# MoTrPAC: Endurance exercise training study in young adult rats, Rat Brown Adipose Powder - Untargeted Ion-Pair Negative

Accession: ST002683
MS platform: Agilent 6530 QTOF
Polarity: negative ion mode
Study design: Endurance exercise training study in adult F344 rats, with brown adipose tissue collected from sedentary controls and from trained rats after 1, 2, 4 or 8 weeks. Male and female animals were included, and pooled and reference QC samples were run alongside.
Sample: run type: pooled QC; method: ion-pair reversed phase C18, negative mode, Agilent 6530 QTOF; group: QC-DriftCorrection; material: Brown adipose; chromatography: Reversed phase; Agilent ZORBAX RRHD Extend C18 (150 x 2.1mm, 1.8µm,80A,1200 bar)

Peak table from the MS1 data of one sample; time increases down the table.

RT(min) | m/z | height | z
13.19 | 419.005 | 2.2e3 | -
13.21 | 501.020 | 3.8e3 | -
13.21 | 575.029 | 3.7e3 | -
13.21 | 529.025 | 3.6e3 | -
13.21 | 739.037 | 2.9e3 | -
13.21 | 475.013 | 2.8e3 | -
13.21 | 662.038 | 2.2e3 | -
13.21 | 431.017 | 2.1e3 | -
13.21 | 558.029 | 2.1e3 | -
13.22 | 537.021 | 5.4e3 | -
13.22 | 583.032 | 5.0e3 | -
13.22 | 579.029 | 4.9e3 | 1
13.22 | 627.033 | 4.3e3 | -
13.22 | 545.025 | 3.4e3 | 1
13.22 | 401.004 | 3.4e3 | -
13.22 | 765.044 | 2.8e3 | -
13.22 | 702.039 | 2.7e3 | -
13.22 | 471.016 | 2.7e3 | -
13.22 | 644.048 | 2.6e3 | -
13.22 | 439.008 | 2.6e3 | -
13.22 | 457.013 | 2.2e3 | -
13.22 | 797.044 | 2.1e3 | -
13.24 | 515.024 | 3.9e3 | -
13.24 | 483.018 | 3.6e3 | -
13.24 | 503.017 | 3.5e3 | -
13.24 | 435.007 | 2.6e3 | -
13.24 | 576.027 | 2.3e3 | -
13.26 | 659.036 | 4.0e3 | -
13.26 | 603.041 | 3.5e3 | -
13.26 | 644.030 | 2.4e3 | -
13.27 | 551.031 | 6.0e3 | -
13.27 | 693.038 | 3.9e3 | -
13.27 | 441.002 | 3.5e3 | -
13.27 | 509.014 | 3.1e3 | -
13.27 | 582.026 | 2.8e3 | -
13.27 | 516.022 | 2.2e3 | -
13.27 | 811.044 | 2.1e3 | -
13.29 | 615.035 | 5.0e3 | -
13.29 | 569.026 | 4.9e3 | -
13.29 | 613.028 | 4.7e3 | -
13.29 | 647.034 | 4.1e3 | -
13.29 | 675.038 | 3.9e3 | -
13.29 | 669.036 | 3.9e3 | -
13.29 | 573.019 | 3.5e3 | -
13.29 | 765.053 | 3.2e3 | -
13.29 | 495.014 | 3.2e3 | -
13.29 | 489.009 | 2.8e3 | -
13.29 | 767.047 | 2.6e3 | -
13.29 | 827.044 | 2.5e3 | -
13.29 | 413.004 | 2.2e3 | -
13.31 | 601.029 | 6.1e3 | -
13.31 | 643.037 | 4.4e3 | -
13.31 | 593.029 | 4.4e3 | 1
13.31 | 637.035 | 3.9e3 | -
13.31 | 607.034 | 3.8e3 | -
13.31 | 525.016 | 3.4e3 | -
13.31 | 600.031 | 2.5e3 | -
13.31 | 588.028 | 2.5e3 | -
13.31 | 797.053 | 2.4e3 | -
13.31 | 936.235 | 2.4e3 | -
13.31 | 640.039 | 2.3e3 | -
13.31 | 692.046 | 2.1e3 | -
13.32 | 551.022 | 4.7e3 | 1
13.32 | 617.030 | 4.2e3 | 1
13.32 | 517.019 | 4.0e3 | -
13.32 | 641.035 | 3.9e3 | -
13.32 | 541.012 | 3.7e3 | -
13.32 | 591.029 | 3.5e3 | -
13.32 | 543.025 | 3.4e3 | -
13.32 | 783.058 | 2.9e3 | -
13.32 | 914.196 | 2.9e3 | 1
13.32 | 745.034 | 2.9e3 | -
13.32 | 477.018 | 2.9e3 | -
13.32 | 622.033 | 2.4e3 | -
13.32 | 407.006 | 2.4e3 | -
13.32 | 720.044 | 2.3e3 | -
13.32 | 457.009 | 2.1e3 | -
13.32 | 496.305 | 2.1e3 | -
13.32 | 239.068 | 2.1e3 | -
13.34 | 673.043 | 4.0e3 | -
13.34 | 605.023 | 3.8e3 | -
13.34 | 649.033 | 3.6e3 | -
13.34 | 749.051 | 3.4e3 | -
13.34 | 729.044 | 3.3e3 | -
13.34 | 626.038 | 3.1e3 | -
13.34 | 481.012 | 2.9e3 | -
13.34 | 471.009 | 2.8e3 | -
13.34 | 532.024 | 2.5e3 | -
13.34 | 827.054 | 2.3e3 | -
13.34 | 584.037 | 2.3e3 | -
13.34 | 381.003 | 2.3e3 | -
13.34 | 799.045 | 2.2e3 | -
13.36 | 581.025 | 4.5e3 | -
13.36 | 661.037 | 4.5e3 | -
13.36 | 651.037 | 4.5e3 | -
13.36 | 597.033 | 4.4e3 | -
13.36 | 559.021 | 4.2e3 | -
13.36 | 523.012 | 4.1e3 | -
13.36 | 683.041 | 4.1e3 | -
13.36 | 515.018 | 4.1e3 | -
13.36 | 705.038 | 4.0e3 | -
13.36 | 691.038 | 3.9e3 | -
13.36 | 755.045 | 3.7e3 | -
13.36 | 689.040 | 3.6e3 | -
13.36 | 557.022 | 3.3e3 | -
13.36 | 614.032 | 3.1e3 | -
13.36 | 596.034 | 2.8e3 | -
13.36 | 785.047 | 2.7e3 | -
13.36 | 616.036 | 2.7e3 | -
13.36 | 628.034 | 2.7e3 | -
13.36 | 656.048 | 2.6e3 | -
13.36 | 795.049 | 2.4e3 | -
13.36 | 433.009 | 2.2e3 | -
13.37 | 555.015 | 4.5e3 | -
13.37 | 665.037 | 4.5e3 | -
13.37 | 565.023 | 3.9e3 | 1
13.37 | 549.022 | 3.9e3 | -
13.37 | 685.042 | 3.6e3 | -
13.37 | 612.034 | 3.1e3 | -
13.37 | 642.043 | 3.1e3 | -
13.37 | 508.250 | 3.1e3 | -
13.37 | 469.015 | 2.6e3 | -
13.37 | 576.035 | 2.6e3 | -
13.37 | 819.049 | 2.5e3 | -
13.37 | 445.012 | 2.5e3 | -
13.37 | 580.036 | 2.3e3 | -
13.37 | 530.232 | 2.2e3 | -
13.37 | 574.028 | 2.1e3 | -
13.39 | 633.033 | 5.2e3 | -
13.39 | 623.037 | 4.4e3 | -
13.39 | 657.037 | 4.0e3 | -
13.39 | 655.042 | 3.4e3 | -
13.39 | 535.015 | 3.4e3 | -
13.39 | 513.016 | 2.8e3 | -
13.39 | 803.048 | 2.8e3 | -
13.39 | 831.058 | 2.4e3 | -
13.39 | 742.045 | 2.4e3 | -
13.39 | 570.026 | 2.2e3 | -
13.39 | 817.050 | 2.2e3 | -
13.39 | 861.055 | 2.1e3 | -
13.41 | 625.034 | 3.8e3 | -
13.41 | 705.042 | 3.8e3 | -
13.41 | 497.016 | 2.9e3 | -
13.41 | 578.033 | 2.7e3 | -
13.41 | 797.047 | 2.6e3 | -
13.41 | 752.048 | 2.1e3 | -
13.41 | 437.005 | 2.1e3 | -
13.42 | 629.034 | 4.6e3 | -
13.42 | 645.032 | 4.4e3 | -
13.42 | 727.035 | 4.3e3 | -
13.42 | 715.042 | 4.1e3 | -
13.42 | 589.030 | 3.9e3 | -
13.42 | 599.024 | 3.8e3 | -
13.42 | 671.039 | 3.8e3 | -
13.42 | 663.031 | 3.5e3 | -
13.42 | 681.035 | 3.3e3 | -
13.42 | 771.045 | 3.3e3 | -
13.42 | 699.039 | 3.3e3 | -
13.42 | 743.044 | 3.2e3 | -
13.42 | 702.046 | 2.4e3 | -
13.42 | 799.055 | 2.4e3 | -
13.42 | 823.048 | 2.3e3 | -
13.44 | 587.025 | 5.3e3 | -
13.44 | 651.029 | 5.2e3 | 1
13.44 | 631.030 | 4.4e3 | 1
13.44 | 458.240 | 4.4e3 | -
13.44 | 639.033 | 4.1e3 | -
13.44 | 637.022 | 3.8e3 | -
13.44 | 449.150 | 3.5e3 | -
13.44 | 614.028 | 3.2e3 | -
13.44 | 751.048 | 3.2e3 | 1
13.44 | 528.066 | 2.6e3 | -
13.44 | 815.050 | 2.5e3 | -
13.44 | 634.033 | 2.5e3 | -
13.44 | 831.048 | 2.3e3 | -
13.44 | 825.049 | 2.3e3 | -
13.46 | 769.216 | 8.1e3 | 1
13.46 | 854.194 | 7.8e3 | 1
13.46 | 939.171 | 5.4e3 | 1
13.46 | 677.034 | 4.6e3 | 1
13.46 | 669.026 | 4.4e3 | -
13.46 | 1024.150 | 4.4e3 | -
13.46 | 1109.128 | 4.3e3 | -
13.46 | 643.031 | 4.0e3 | 1
13.46 | 721.041 | 3.8e3 | -
13.46 | 723.041 | 3.7e3 | -
13.46 | 635.035 | 3.5e3 | -
13.46 | 737.042 | 3.4e3 | -
13.46 | 529.015 | 3.1e3 | -
13.46 | 487.016 | 3.1e3 | -
13.46 | 1194.102 | 3.0e3 | -
13.46 | 805.049 | 2.5e3 | -
13.46 | 638.037 | 2.5e3 | -
13.46 | 529.062 | 2.4e3 | -
13.46 | 602.033 | 2.3e3 | -
13.46 | 829.052 | 2.3e3 | -
13.46 | 851.058 | 2.3e3 | -
13.46 | 712.046 | 2.3e3 | -
13.46 | 688.040 | 2.2e3 | -
13.46 | 833.048 | 2.1e3 | -
